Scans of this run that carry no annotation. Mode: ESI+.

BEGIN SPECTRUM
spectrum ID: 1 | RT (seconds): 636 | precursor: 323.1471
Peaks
109.1024 (5)
123.0428 (3)
149.1338 (6)
151.0325 (5)
155.0863 (5)
172.1178 (3)
179.0874 (5)
183.0750 (5)
188.9765 (5)
191.0677 (6)
193.0819 (10)
201.0517 (5)
211.0745 (3)
219.1812 (5)
239.0726 (6)
249.1081 (4)
254.0922 (4)
259.0970 (4)
267.0613 (4)
268.0760 (3)
271.0968 (9)
277.0996 (5)
279.0345 (5)
281.0763 (26)
285.1101 (9)
286.2873 (6)
297.1087 (9)
299.0862 (14)
300.0999 (3)
300.1819 (5)
305.1742 (4)
308.2661 (5)
311.1351 (4)
321.1191 (4)
321.2154 (4)
323.1468 (100)
END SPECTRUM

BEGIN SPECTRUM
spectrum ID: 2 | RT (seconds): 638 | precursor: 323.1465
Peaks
95.0814 (4)
123.0292 (4)
124.0457 (5)
130.9517 (4)
151.1078 (4)
160.9792 (5)
163.0643 (6)
165.0495 (5)
183.0743 (4)
190.1186 (6)
195.1019 (4)
201.1610 (5)
202.9924 (4)
211.0784 (9)
223.0933 (7)
227.0474 (5)
227.0683 (10)
241.0465 (6)
249.1678 (6)
255.0802 (6)
261.8922 (5)
265.0913 (7)
271.2080 (5)
281.0369 (5)
281.0806 (17)
282.1111 (4)
287.6918 (9)
288.1371 (11)
290.1968 (9)
290.7019 (7)
292.1920 (5)
297.1147 (21)
299.0996 (6)
303.0338 (5)
307.0016 (5)
323.1475 (100)
END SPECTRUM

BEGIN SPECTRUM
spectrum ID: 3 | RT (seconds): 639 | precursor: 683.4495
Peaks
109.0802 (4)
187.1509 (4)
208.0814 (5)
231.1756 (5)
236.1452 (8)
237.1163 (7)
245.1174 (4)
252.0765 (4)
262.2566 (10)
263.2523 (4)
271.1711 (5)
280.2614 (6)
317.2076 (5)
323.1498 (6)
335.2572 (6)
339.1715 (6)
347.1872 (18)
348.1768 (8)
349.1968 (5)
367.2476 (4)
373.2340 (8)
397.1507 (4)
403.2092 (16)
404.2092 (9)
405.2221 (6)
407.2489 (4)
441.1141 (6)
441.3625 (13)
442.3798 (10)
443.2136 (4)
453.2926 (4)
463.2098 (4)
668.4966 (9)
680.4626 (5)
681.4307 (98)
683.4492 (100)
END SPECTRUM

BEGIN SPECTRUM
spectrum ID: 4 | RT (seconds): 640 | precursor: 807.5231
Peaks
81.0689 (2)
145.1019 (3)
171.0658 (2)
181.0831 (2)
184.0724 (6)
223.0975 (3)
267.1227 (3)
291.1830 (2)
313.2737 (3)
333.2037 (4)
365.2398 (3)
369.1947 (2)
374.9980 (2)
381.2085 (2)
389.2188 (2)
441.3680 (4)
475.3399 (3)
481.3670 (3)
497.3045 (7)
519.2780 (2)
551.2783 (14)
552.2822 (5)
575.2819 (2)
576.2145 (2)
598.7797 (2)
645.4940 (3)
745.6076 (2)
783.0092 (2)
803.4975 (3)
804.3743 (3)
804.5051 (2)
804.5445 (4)
805.4677 (3)
805.5160 (8)
805.5828 (3)
807.5253 (100)
END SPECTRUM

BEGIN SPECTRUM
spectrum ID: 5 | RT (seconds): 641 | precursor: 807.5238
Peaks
119.0838 (4)
121.0999 (4)
151.1557 (4)
161.1333 (5)
217.1270 (6)
219.1734 (4)
275.1965 (6)
302.0982 (4)
309.1234 (5)
325.1180 (5)
355.1335 (6)
365.2670 (5)
405.0912 (5)
411.2105 (4)
453.2172 (4)
469.2001 (4)
479.3623 (6)
497.3119 (8)
531.3656 (4)
551.2888 (18)
613.4808 (7)
627.4468 (4)
630.4937 (5)
631.5049 (5)
645.4700 (4)
709.4508 (5)
785.4254 (5)
803.4839 (6)
803.6157 (4)
804.4966 (8)
805.3964 (10)
805.4481 (5)
805.5155 (8)
805.5522 (7)
805.8952 (5)
807.5192 (100)
END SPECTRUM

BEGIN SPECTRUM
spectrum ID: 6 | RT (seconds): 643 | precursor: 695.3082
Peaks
167.0666 (5)
313.2798 (11)
405.2197 (6)
433.2003 (6)
441.3635 (5)
451.2093 (5)
463.2170 (6)
465.2224 (8)
467.3801 (6)
479.2141 (10)
501.2025 (5)
502.1951 (13)
507.2429 (12)
508.2413 (8)
516.2136 (5)
547.2311 (5)
561.2529 (9)
573.4854 (24)
575.2788 (7)
579.2800 (6)
580.2759 (11)
590.2610 (13)
593.2709 (10)
608.2986 (45)
609.3079 (22)
635.2927 (10)
649.2681 (21)
650.2637 (6)
650.3220 (6)
651.2896 (6)
667.3090 (5)
677.2898 (7)
691.5360 (17)
692.5139 (9)
693.3976 (6)
695.3081 (100)
END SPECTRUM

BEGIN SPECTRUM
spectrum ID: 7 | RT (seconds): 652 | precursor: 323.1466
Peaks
131.0468 (7)
137.0209 (6)
156.1368 (5)
165.0657 (6)
166.9918 (5)
177.8238 (9)
181.0539 (6)
183.0795 (10)
186.0314 (8)
191.0845 (6)
203.0298 (5)
213.0547 (10)
233.9028 (6)
239.0684 (5)
239.0869 (5)
241.0437 (7)
241.0833 (10)
243.8816 (6)
246.1189 (6)
252.0894 (5)
253.0805 (6)
255.0663 (6)
255.1257 (7)
258.1727 (6)
261.1055 (5)
271.1071 (7)
281.0800 (46)
282.0766 (5)
283.1313 (6)
285.1071 (5)
285.2762 (5)
287.1483 (5)
297.2048 (6)
299.0974 (9)
301.0980 (5)
323.1465 (100)
END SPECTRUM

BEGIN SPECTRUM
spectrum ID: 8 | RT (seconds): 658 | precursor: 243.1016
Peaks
112.9606 (3)
116.0617 (3)
121.0634 (4)
129.0754 (3)
131.0493 (36)
132.0519 (3)
143.0857 (3)
147.0445 (3)
148.0509 (2)
155.0830 (2)
157.0483 (2)
158.0740 (2)
159.0437 (20)
159.0834 (3)
160.0546 (3)
172.0426 (3)
173.0591 (11)
175.0399 (7)
176.0397 (3)
177.0524 (3)
183.1078 (3)
185.0595 (4)
187.0394 (14)
188.0447 (5)
189.0553 (60)
190.0536 (9)
200.0453 (3)
201.0537 (19)
203.0758 (5)
213.0545 (6)
213.0847 (4)
215.0695 (3)
227.0718 (7)
228.0789 (3)
230.0989 (3)
243.1032 (100)
END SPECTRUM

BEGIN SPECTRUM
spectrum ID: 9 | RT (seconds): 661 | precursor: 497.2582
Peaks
81.0319 (15)
91.0404 (28)
93.0689 (14)
95.0834 (12)
105.0741 (18)
137.0563 (14)
154.9996 (12)
159.0246 (13)
184.9832 (13)
185.0140 (19)
189.0056 (20)
195.0311 (12)
199.0279 (17)
201.0014 (13)
201.0572 (17)
203.0184 (12)
213.0419 (18)
223.0215 (14)
225.0405 (37)
245.0427 (21)
259.0908 (13)
261.2153 (24)
267.0976 (23)
279.0920 (26)
283.0992 (17)
286.1250 (15)
332.1563 (30)
333.1639 (15)
335.1499 (100)
335.2599 (48)
336.1632 (20)
336.2589 (12)
338.1547 (21)
443.2733 (16)
479.3142 (18)
495.3176 (15)
END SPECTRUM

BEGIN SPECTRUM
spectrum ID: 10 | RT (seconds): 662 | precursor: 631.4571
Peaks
95.0850 (15)
109.0998 (22)
137.0591 (58)
161.0976 (16)
163.1090 (14)
193.0943 (12)
203.1794 (13)
205.1936 (12)
223.0673 (23)
231.1813 (15)
277.1852 (49)
278.2191 (15)
285.0070 (18)
337.2799 (34)
351.2180 (49)
355.0729 (32)
356.0694 (26)
357.0669 (13)
371.1040 (18)
372.1000 (34)
420.2542 (14)
435.2086 (18)
477.2244 (14)
493.2569 (16)
505.3833 (12)
511.2327 (13)
610.4521 (23)
611.4691 (20)
613.4526 (76)
614.4493 (37)
622.3223 (12)
628.4650 (55)
629.2782 (16)
629.3621 (17)
629.4697 (27)
631.4524 (100)
END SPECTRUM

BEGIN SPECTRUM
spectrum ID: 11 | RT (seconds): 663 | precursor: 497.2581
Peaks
85.0300 (26)
91.0403 (29)
95.0865 (58)
109.1020 (32)
127.0358 (20)
142.9796 (20)
145.0499 (23)
154.9648 (21)
157.0159 (30)
166.9930 (19)
171.0025 (23)
181.1253 (21)
185.0127 (27)
189.0043 (56)
215.0364 (24)
225.0434 (77)
227.0418 (33)
251.0636 (25)
261.2225 (21)
266.0933 (23)
279.0863 (35)
281.0926 (33)
311.0032 (20)
313.2760 (28)
332.1526 (100)
333.1417 (30)
335.1564 (69)
335.2558 (75)
336.1579 (46)
337.1466 (42)
338.1526 (20)
339.1723 (20)
416.2300 (21)
494.2634 (24)
495.2366 (37)
495.3759 (34)
END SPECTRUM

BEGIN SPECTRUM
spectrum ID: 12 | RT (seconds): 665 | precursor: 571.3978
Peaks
84.0886 (23)
123.0424 (74)
130.0751 (28)
149.0946 (26)
161.1396 (23)
165.0497 (46)
169.0751 (27)
173.1350 (26)
191.1068 (26)
219.2147 (30)
225.0658 (24)
243.0995 (35)
251.0684 (32)
263.2521 (31)
280.2646 (44)
281.2723 (50)
287.2391 (35)
291.2043 (26)
295.0382 (25)
331.3380 (28)
341.2067 (40)
345.2406 (100)
400.6748 (31)
415.2947 (26)
458.1785 (28)
534.3596 (24)
534.4888 (45)
536.4908 (32)
538.5000 (27)
552.5046 (89)
554.4976 (35)
561.8405 (33)
568.3719 (38)
569.2978 (79)
569.3748 (31)
569.4219 (87)
END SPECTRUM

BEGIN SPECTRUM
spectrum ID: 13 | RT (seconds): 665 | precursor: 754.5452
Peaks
95.0458 (1)
111.0421 (1)
128.9550 (1)
137.0600 (1)
181.1199 (1)
184.0731 (1)
189.0863 (1)
271.1313 (1)
279.0920 (1)
282.2235 (1)
287.0532 (1)
306.2433 (1)
313.2728 (1)
337.1394 (1)
365.2654 (1)
373.1146 (1)
393.2200 (1)
394.6550 (1)
415.2470 (1)
497.2716 (1)
500.3192 (1)
507.3987 (1)
508.3703 (1)
573.4897 (1)
575.4858 (1)
592.4916 (1)
613.4406 (1)
614.4425 (1)
630.2958 (1)
708.2581 (1)
751.5215 (1)
752.0443 (1)
752.3742 (1)
754.5443 (100)
END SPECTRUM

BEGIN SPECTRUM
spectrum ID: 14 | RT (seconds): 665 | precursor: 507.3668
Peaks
109.1017 (4)
146.0949 (4)
166.0896 (3)
182.8912 (3)
183.0418 (3)
195.1016 (7)
201.9209 (3)
209.0813 (3)
211.0927 (3)
212.1060 (3)
214.1343 (3)
221.1189 (3)
223.0884 (3)
227.0647 (3)
229.0893 (9)
230.0865 (3)
251.0772 (9)
251.1691 (3)
254.1407 (3)
256.8907 (3)
265.0862 (4)
266.0754 (3)
275.9812 (3)
281.0793 (11)
306.9159 (3)
307.1574 (3)
313.2817 (4)
320.2326 (3)
347.0402 (3)
394.7628 (3)
395.2482 (3)
427.1195 (3)
504.3673 (4)
505.3537 (6)
505.4152 (6)
507.3680 (100)
END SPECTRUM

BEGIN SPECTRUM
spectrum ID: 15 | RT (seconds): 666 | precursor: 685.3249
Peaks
331.1760 (12)
407.1844 (11)
407.2265 (13)
409.2008 (17)
423.2302 (22)
424.2216 (13)
433.1921 (12)
436.2217 (14)
437.2324 (15)
451.2117 (13)
461.2416 (13)
470.2466 (14)
479.2545 (12)
481.2174 (12)
482.2564 (14)
507.2421 (13)
509.2556 (33)
511.2693 (12)
522.2542 (13)
524.2861 (23)
525.2855 (48)
526.2891 (14)
551.2667 (40)
552.2671 (21)
553.2853 (25)
569.2939 (11)
611.2851 (17)
612.2906 (20)
613.2950 (12)
639.2868 (100)
640.2906 (61)
641.3361 (78)
642.3358 (27)
643.3436 (17)
683.4498 (24)
685.3212 (91)
END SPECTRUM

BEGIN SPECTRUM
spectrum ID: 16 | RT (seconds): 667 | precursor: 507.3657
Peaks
80.9459 (3)
83.0869 (3)
105.0686 (3)
121.1004 (3)
129.0695 (3)
131.0455 (3)
160.0475 (3)
165.0482 (4)
174.1355 (3)
191.0182 (3)
195.0970 (4)
210.1130 (3)
211.0832 (3)
214.1007 (3)
229.0826 (4)
230.1540 (5)
232.1288 (3)
251.0730 (3)
251.1307 (4)
256.2651 (5)
265.0832 (3)
266.0887 (3)
281.0753 (10)
314.2859 (3)
335.1367 (4)
342.7357 (3)
373.7149 (3)
401.1696 (3)
442.8020 (3)
459.7436 (3)
465.3720 (3)
470.1625 (3)
485.2328 (3)
505.2593 (4)
505.3950 (5)
507.3654 (100)
END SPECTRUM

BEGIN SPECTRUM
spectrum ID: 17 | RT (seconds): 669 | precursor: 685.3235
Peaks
399.1814 (13)
407.2284 (12)
409.1977 (21)
421.2026 (16)
423.2166 (16)
433.2016 (10)
437.2316 (11)
449.2382 (16)
451.2700 (12)
462.2353 (11)
477.2303 (13)
479.2463 (12)
492.2156 (13)
493.2654 (21)
494.2362 (14)
495.2346 (10)
507.2611 (24)
509.2635 (22)
524.2756 (24)
525.2866 (24)
551.2606 (22)
552.2603 (32)
553.2846 (12)
554.3215 (12)
565.2396 (10)
569.2753 (21)
570.2834 (14)
603.4269 (13)
612.2896 (23)
639.2808 (100)
640.2875 (40)
641.3257 (38)
642.3325 (37)
683.4470 (24)
683.5359 (11)
685.3295 (72)
END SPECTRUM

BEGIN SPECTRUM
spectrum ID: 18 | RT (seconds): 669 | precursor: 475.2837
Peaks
85.1007 (13)
95.0867 (13)
123.0482 (11)
123.0824 (10)
135.1156 (17)
147.1153 (10)
150.1364 (11)
176.1528 (9)
189.0513 (9)
215.0293 (13)
227.0268 (8)
235.1370 (9)
237.1687 (9)
243.0599 (13)
249.9108 (11)
251.0690 (24)
255.0697 (10)
257.0788 (38)
259.0983 (31)
269.0748 (13)
269.1053 (9)
271.0893 (17)
273.1209 (11)
286.0612 (11)
306.1248 (10)
313.1440 (96)
314.1438 (18)
316.1643 (10)
373.7460 (9)
419.2191 (13)
420.2155 (18)
427.3987 (9)
433.2122 (9)
442.2932 (8)
473.2253 (9)
475.2826 (100)
END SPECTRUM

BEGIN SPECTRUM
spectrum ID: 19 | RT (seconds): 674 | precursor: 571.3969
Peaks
81.0704 (4)
85.0265 (3)
97.0561 (3)
97.1001 (3)
109.1017 (3)
119.0875 (3)
121.1007 (3)
149.1370 (4)
177.0835 (3)
193.0811 (3)
209.1373 (3)
210.0880 (3)
221.0767 (3)
225.1848 (3)
230.0923 (4)
231.0962 (3)
235.1285 (5)
237.1100 (4)
239.2403 (3)
291.1575 (3)
313.2624 (4)
317.0373 (3)
317.2529 (3)
345.2365 (5)
351.1442 (4)
359.1458 (3)
409.1862 (3)
411.2016 (4)
441.3462 (3)
501.3551 (3)
506.2275 (4)
547.2800 (3)
568.5598 (8)
569.2863 (3)
569.3599 (4)
571.3966 (100)
END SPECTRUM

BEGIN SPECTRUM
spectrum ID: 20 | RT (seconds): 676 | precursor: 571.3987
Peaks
81.0709 (5)
89.1046 (5)
137.0571 (5)
139.0734 (7)
150.1308 (5)
161.1331 (11)
163.1124 (6)
211.1593 (6)
221.0834 (6)
224.1532 (5)
225.0709 (6)
229.0861 (14)
230.0896 (8)
243.1684 (14)
251.0689 (8)
291.1570 (8)
294.1285 (5)
309.1433 (5)
313.0237 (5)
322.1137 (6)
327.1600 (6)
337.1570 (5)
345.2461 (5)
346.8887 (5)
383.3732 (5)
439.6751 (6)
440.1687 (5)
440.6656 (5)
476.3762 (7)
477.3672 (6)
544.3055 (5)
550.4637 (5)
568.4261 (5)
568.5731 (16)
569.4324 (6)
571.3983 (100)
END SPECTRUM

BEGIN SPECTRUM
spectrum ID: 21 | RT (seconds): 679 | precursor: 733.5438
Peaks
90.0608 (1)
109.0988 (1)
123.0829 (1)
125.0935 (1)
148.0455 (1)
158.9966 (1)
183.0725 (1)
211.0225 (1)
223.1310 (1)
225.1897 (1)
236.1474 (1)
249.1539 (1)
259.0778 (1)
269.1196 (1)
271.1976 (1)
279.1466 (1)
293.1305 (1)
298.1064 (1)
304.2574 (1)
305.2790 (1)
410.8232 (1)
414.2650 (1)
425.1844 (1)
435.2994 (1)
471.3484 (1)
492.2640 (1)
495.3081 (1)
500.1915 (1)
533.2491 (1)
545.2488 (1)
569.5459 (1)
680.3125 (1)
729.5701 (2)
731.2375 (1)
731.5902 (1)
733.5441 (100)
END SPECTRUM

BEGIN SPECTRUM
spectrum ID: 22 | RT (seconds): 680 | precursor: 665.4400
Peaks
93.0697 (4)
115.9641 (4)
139.1096 (4)
143.0759 (4)
181.0853 (4)
213.0673 (4)
217.1248 (4)
229.0860 (6)
230.0913 (6)
269.1464 (5)
291.1679 (4)
292.1963 (4)
296.1507 (4)
324.1394 (4)
327.1458 (4)
331.1944 (20)
332.1880 (6)
333.2014 (10)
352.1382 (4)
387.2175 (4)
388.2113 (4)
389.2285 (5)
391.2420 (5)
432.2291 (4)
437.3369 (6)
513.3185 (4)
525.3741 (4)
536.4018 (4)
541.3748 (7)
619.2947 (5)
629.4808 (7)
662.1780 (20)
662.4713 (6)
663.1875 (10)
663.4626 (8)
665.4373 (100)
END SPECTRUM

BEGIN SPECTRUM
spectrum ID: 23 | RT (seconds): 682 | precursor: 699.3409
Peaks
121.1021 (12)
133.1030 (8)
135.1175 (9)
184.0690 (7)
209.0810 (8)
261.2211 (7)
407.1905 (8)
421.2711 (10)
422.2062 (8)
423.2136 (12)
453.2250 (9)
462.2335 (9)
481.2690 (9)
482.2691 (12)
508.2740 (11)
509.2589 (24)
510.2650 (8)
525.2849 (12)
526.2855 (17)
537.2467 (9)
552.2732 (9)
553.2715 (8)
554.2881 (8)
573.4882 (100)
574.4974 (51)
575.4969 (17)
577.5256 (9)
598.3444 (8)
600.1785 (10)
625.3094 (16)
643.2912 (13)
653.3057 (55)
654.2964 (31)
655.3438 (43)
656.3511 (14)
699.3446 (67)
END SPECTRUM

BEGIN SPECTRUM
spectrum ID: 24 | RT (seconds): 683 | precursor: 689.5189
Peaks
135.1176 (2)
137.0637 (2)
149.0223 (2)
167.1053 (2)
213.1142 (2)
227.1284 (2)
245.1214 (2)
269.1004 (2)
301.1889 (2)
311.1483 (2)
311.2002 (2)
329.1723 (3)
351.2176 (2)
381.3212 (2)
423.2171 (2)
449.6825 (2)
462.3253 (2)
466.1028 (2)
495.1052 (2)
495.4089 (2)
526.1742 (2)
551.5229 (3)
562.5151 (2)
572.3240 (2)
592.3085 (2)
626.2062 (2)
628.2006 (2)
632.5201 (2)
636.5286 (2)
669.4780 (2)
671.2291 (3)
673.4488 (2)
686.4765 (3)
687.3118 (3)
687.4739 (13)
689.5192 (100)
END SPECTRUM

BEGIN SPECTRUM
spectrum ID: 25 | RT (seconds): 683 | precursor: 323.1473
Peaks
99.1016 (4)
107.9764 (4)
111.1180 (6)
112.1196 (4)
127.1529 (5)
139.1468 (4)
171.0477 (6)
177.0897 (5)
182.0690 (5)
183.0827 (7)
185.1378 (8)
186.0750 (5)
206.1273 (4)
211.0747 (6)
215.0033 (4)
217.0517 (5)
219.0996 (4)
225.0518 (8)
233.9001 (4)
237.2131 (5)
239.0714 (4)
239.2397 (5)
241.0460 (5)
253.0856 (4)
259.0895 (8)
261.8812 (6)
263.1290 (3)
281.0754 (11)
285.1213 (8)
291.2024 (5)
297.0919 (4)
299.0864 (9)
307.1926 (8)
321.1753 (4)
321.2473 (5)
323.1449 (100)
END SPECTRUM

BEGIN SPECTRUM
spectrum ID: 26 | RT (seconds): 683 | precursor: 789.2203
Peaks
173.1289 (3)
175.0350 (3)
177.1225 (3)
328.1033 (4)
404.1958 (3)
432.2120 (4)
433.2326 (3)
434.9062 (3)
436.3129 (3)
445.2010 (5)
447.2125 (5)
447.2326 (5)
448.2226 (4)
449.4058 (3)
460.2281 (4)
461.2268 (17)
462.2394 (9)
531.4046 (4)
533.2908 (4)
534.2938 (5)
547.2555 (3)
561.2838 (53)
562.2914 (12)
563.2960 (5)
580.3425 (4)
593.2755 (4)
593.3174 (4)
613.4909 (3)
621.3124 (100)
622.3128 (51)
622.4412 (5)
623.3210 (10)
624.3085 (5)
645.2896 (3)
664.6135 (4)
677.2578 (3)
END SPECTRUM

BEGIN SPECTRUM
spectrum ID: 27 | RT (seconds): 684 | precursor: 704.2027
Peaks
97.0676 (1)
123.0386 (1)
161.0781 (1)
180.9875 (1)
227.0820 (1)
239.0623 (1)
266.1270 (1)
335.1814 (1)
461.2513 (1)
472.3814 (1)
474.4015 (1)
495.1671 (1)
530.0981 (1)
540.4945 (1)
557.4047 (1)
574.4984 (3)
575.4942 (3)
576.5052 (1)
576.5363 (1)
577.5248 (2)
590.1195 (1)
602.1438 (1)
603.1552 (1)
641.4825 (1)
643.2759 (1)
644.2812 (1)
688.2341 (1)
700.4874 (1)
700.5321 (1)
701.2113 (1)
701.3906 (1)
701.4913 (1)
701.5492 (1)
702.4559 (1)
702.5408 (1)
704.2021 (100)
END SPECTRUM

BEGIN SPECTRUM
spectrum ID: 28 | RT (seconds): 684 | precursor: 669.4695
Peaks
104.1120 (3)
113.1355 (2)
148.9952 (6)
197.0843 (3)
227.1013 (2)
236.0804 (2)
245.1468 (3)
333.2067 (9)
335.2189 (21)
335.2582 (3)
336.2241 (3)
337.2758 (6)
338.2778 (3)
345.2358 (4)
349.1510 (4)
350.1337 (3)
354.2468 (3)
376.3294 (2)
381.0923 (3)
381.2203 (3)
387.2178 (3)
391.2582 (4)
411.1107 (3)
441.2196 (3)
466.2787 (2)
518.1343 (3)
543.4009 (3)
549.2197 (3)
562.1384 (3)
605.5139 (3)
666.4453 (6)
667.3043 (3)
667.3417 (6)
667.3987 (15)
667.4641 (8)
669.4706 (100)
END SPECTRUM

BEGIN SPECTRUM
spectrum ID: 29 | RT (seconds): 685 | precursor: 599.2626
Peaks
259.0966 (1)
483.1783 (4)
484.1762 (1)
498.2003 (2)
499.2076 (1)
571.2327 (2)
572.2256 (1)
597.4877 (1)
599.2615 (100)
END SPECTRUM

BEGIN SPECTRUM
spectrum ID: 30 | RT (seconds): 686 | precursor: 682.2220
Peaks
464.0783 (4)
464.1044 (5)
465.2291 (4)
478.1199 (6)
479.1242 (7)
481.1246 (6)
491.0892 (8)
491.1248 (6)
492.0991 (14)
493.1080 (13)
493.2617 (7)
494.0932 (6)
494.1511 (63)
495.1035 (7)
495.1566 (18)
496.1484 (17)
497.1504 (6)
506.1162 (18)
507.1191 (5)
508.1067 (7)
508.1349 (9)
509.1147 (6)
520.1357 (15)
521.1324 (9)
522.1420 (21)
523.1439 (7)
537.2495 (7)
552.4919 (6)
553.5222 (8)
594.3197 (23)
622.1968 (100)
623.2034 (41)
624.2065 (32)
625.2007 (20)
626.2028 (5)
682.2181 (33)
END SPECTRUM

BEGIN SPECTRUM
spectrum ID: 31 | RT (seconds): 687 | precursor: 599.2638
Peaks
173.1321 (1)
209.1002 (1)
259.0987 (1)
269.0548 (1)
312.3220 (1)
314.2539 (1)
419.2291 (1)
438.9006 (1)
483.1811 (2)
484.1806 (2)
497.2100 (1)
498.2084 (1)
499.2035 (1)
543.2520 (1)
571.2192 (1)
571.2581 (1)
575.2263 (1)
586.4338 (1)
592.7789 (1)
596.5991 (1)
597.2650 (1)
597.2997 (1)
597.4199 (1)
597.4963 (1)
599.2641 (100)
END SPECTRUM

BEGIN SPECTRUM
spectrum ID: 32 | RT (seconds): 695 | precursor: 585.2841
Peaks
83.0475 (5)
134.9712 (6)
137.0572 (13)
137.1350 (5)
154.1205 (4)
171.9969 (5)
191.1783 (5)
193.0844 (6)
218.1795 (5)
219.1366 (7)
233.1859 (6)
237.1031 (10)
251.1285 (4)
251.1642 (5)
258.2806 (8)
267.2154 (6)
283.1360 (10)
286.0410 (6)
286.1322 (6)
294.1414 (5)
325.1568 (6)
327.1617 (5)
345.2387 (5)
347.1884 (5)
390.0562 (5)
421.0916 (5)
434.1768 (7)
485.2203 (5)
490.2367 (5)
569.3630 (5)
582.4146 (10)
583.3168 (13)
583.3705 (5)
583.4205 (12)
583.6317 (5)
585.2867 (100)
END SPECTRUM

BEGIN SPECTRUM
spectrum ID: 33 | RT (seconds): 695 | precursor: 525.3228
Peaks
117.9588 (3)
137.0571 (4)
147.0782 (3)
169.0459 (4)
179.0711 (4)
191.0737 (4)
197.0823 (5)
229.0947 (5)
233.0279 (4)
233.1105 (3)
265.0786 (5)
271.0930 (3)
281.1009 (7)
285.0835 (3)
298.1632 (3)
300.8741 (4)
317.2447 (3)
322.1516 (3)
351.1363 (4)
385.4250 (4)
422.6532 (4)
433.1278 (3)
459.2665 (3)
479.3822 (3)
481.3713 (15)
482.3758 (3)
506.2947 (4)
520.4805 (5)
522.6018 (9)
523.2521 (4)
523.3311 (4)
523.3691 (6)
523.4016 (4)
523.4661 (3)
523.6065 (9)
525.3239 (100)
END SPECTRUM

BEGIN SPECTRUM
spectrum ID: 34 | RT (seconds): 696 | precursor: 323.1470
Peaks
81.0709 (7)
85.0632 (6)
121.0631 (5)
123.0415 (8)
123.1235 (6)
154.0592 (7)
175.9522 (5)
179.0885 (5)
211.0368 (5)
219.1074 (5)
221.0740 (5)
221.1610 (8)
233.1136 (5)
238.1133 (5)
239.0679 (6)
241.0473 (5)
241.0815 (5)
249.1535 (6)
255.0644 (6)
259.1055 (6)
261.8940 (9)
265.0730 (6)
269.1534 (5)
271.0993 (7)
279.1538 (7)
279.9111 (9)
281.0754 (14)
282.0884 (5)
284.0515 (5)
284.9754 (7)
285.1103 (11)
289.1780 (7)
302.0216 (5)
321.1196 (10)
321.3355 (7)
323.1476 (100)
END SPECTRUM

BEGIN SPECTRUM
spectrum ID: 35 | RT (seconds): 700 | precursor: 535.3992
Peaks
79.0521 (6)
98.1072 (3)
123.0808 (4)
147.1194 (8)
155.0132 (3)
177.0867 (3)
188.0043 (2)
189.0937 (4)
189.1303 (6)
195.0976 (3)
207.1394 (4)
209.1956 (3)
215.0297 (3)
223.1307 (7)
229.0961 (3)
237.0683 (3)
237.1037 (4)
253.1637 (2)
267.2021 (2)
277.1476 (3)
278.1102 (3)
279.1557 (5)
281.0762 (5)
281.1755 (6)
282.1733 (3)
282.2752 (7)
284.8326 (2)
299.3134 (2)
313.2769 (13)
345.2447 (2)
381.3222 (3)
444.2011 (2)
519.4008 (13)
533.3268 (6)
533.4277 (5)
535.4000 (100)
END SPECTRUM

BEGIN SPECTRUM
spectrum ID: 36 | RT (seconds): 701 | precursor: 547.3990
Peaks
79.0526 (19)
87.9796 (23)
113.1327 (23)
123.0412 (21)
125.0983 (27)
126.0259 (22)
133.1062 (29)
137.9653 (31)
140.0827 (20)
153.0473 (20)
160.0518 (18)
165.0912 (18)
167.0852 (21)
171.1177 (21)
184.1279 (20)
191.0671 (30)
193.0818 (51)
193.1238 (19)
207.1133 (30)
243.0576 (25)
251.1269 (26)
271.1800 (22)
291.2052 (42)
292.1995 (36)
298.3491 (23)
317.2020 (20)
319.1784 (20)
345.2395 (31)
424.2366 (21)
509.3186 (44)
527.9988 (20)
541.0747 (21)
545.3186 (57)
545.3851 (33)
545.4259 (33)
547.4045 (100)
END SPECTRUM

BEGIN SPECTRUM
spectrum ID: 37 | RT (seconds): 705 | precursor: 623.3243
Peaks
119.0890 (8)
313.2717 (6)
332.1129 (5)
392.2114 (6)
405.2165 (5)
407.2209 (15)
420.2292 (9)
421.1941 (5)
421.2422 (5)
422.2380 (7)
431.1873 (5)
435.2140 (5)
446.2093 (5)
450.1949 (5)
450.2422 (7)
451.2516 (5)
460.2235 (5)
461.2280 (5)
462.2027 (5)
463.2116 (5)
475.2213 (6)
476.2252 (7)
478.2252 (5)
494.4883 (5)
497.4247 (6)
503.2392 (5)
549.2877 (26)
550.2902 (10)
562.2938 (12)
577.2811 (24)
578.2856 (16)
579.3256 (6)
580.3365 (5)
593.2788 (7)
621.3107 (71)
623.3226 (100)
END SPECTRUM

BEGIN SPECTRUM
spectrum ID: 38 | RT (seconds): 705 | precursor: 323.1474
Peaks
138.0335 (8)
140.9840 (6)
151.0747 (13)
156.9920 (7)
163.0464 (10)
171.0809 (9)
183.0747 (8)
199.1118 (5)
201.0544 (5)
204.1797 (9)
210.1945 (5)
212.9017 (8)
215.8856 (7)
221.1033 (8)
229.0495 (11)
233.8992 (5)
239.0629 (6)
241.0531 (6)
243.0732 (12)
252.0757 (11)
255.0662 (5)
256.0317 (7)
261.8863 (5)
267.1227 (6)
269.1219 (14)
271.0938 (10)
282.0817 (9)
283.0745 (7)
283.1098 (7)
284.9094 (6)
285.0191 (5)
297.1179 (24)
321.1411 (7)
321.1690 (10)
321.2057 (7)
323.1469 (100)
END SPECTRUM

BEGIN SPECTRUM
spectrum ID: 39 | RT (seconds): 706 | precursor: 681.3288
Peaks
181.0865 (3)
405.2106 (5)
418.2323 (3)
420.2306 (4)
421.2408 (10)
448.2218 (3)
459.2137 (3)
474.8416 (3)
475.2392 (3)
477.1892 (3)
479.2272 (3)
488.2190 (8)
494.2590 (3)
503.2439 (36)
504.2554 (10)
505.2374 (5)
521.2567 (3)
548.7631 (3)
549.2913 (26)
550.2926 (6)
551.2844 (4)
552.4972 (22)
553.5073 (7)
577.2791 (3)
593.2797 (41)
594.2787 (15)
599.0444 (3)
607.2920 (4)
621.2063 (4)
622.1974 (4)
635.2777 (11)
636.2905 (7)
678.5420 (4)
679.3221 (3)
679.4067 (6)
681.3317 (100)
END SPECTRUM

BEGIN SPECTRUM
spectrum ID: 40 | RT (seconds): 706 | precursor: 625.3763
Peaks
97.1028 (3)
123.0408 (4)
147.1286 (3)
193.1200 (3)
212.1364 (3)
227.0917 (4)
275.1940 (5)
293.1282 (4)
335.2584 (7)
336.2624 (3)
349.2466 (3)
394.2154 (3)
407.2198 (6)
421.1959 (4)
421.2362 (3)
422.2357 (3)
433.2451 (4)
435.2065 (3)
436.2267 (3)
449.2339 (9)
452.2357 (4)
461.2310 (3)
462.2192 (3)
464.2216 (3)
497.4272 (4)
549.2905 (13)
562.2890 (6)
577.2847 (6)
578.2874 (8)
605.4804 (4)
607.2540 (3)
609.4545 (9)
622.0428 (3)
622.3074 (13)
623.3215 (67)
625.3777 (100)
END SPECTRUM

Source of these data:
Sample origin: Citrus sinensis
MS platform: maXis 4G
Preparation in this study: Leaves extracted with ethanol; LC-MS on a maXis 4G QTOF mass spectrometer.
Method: maXis 4G LC-MS
Extract: ethanol
Material: leaf
Dataset: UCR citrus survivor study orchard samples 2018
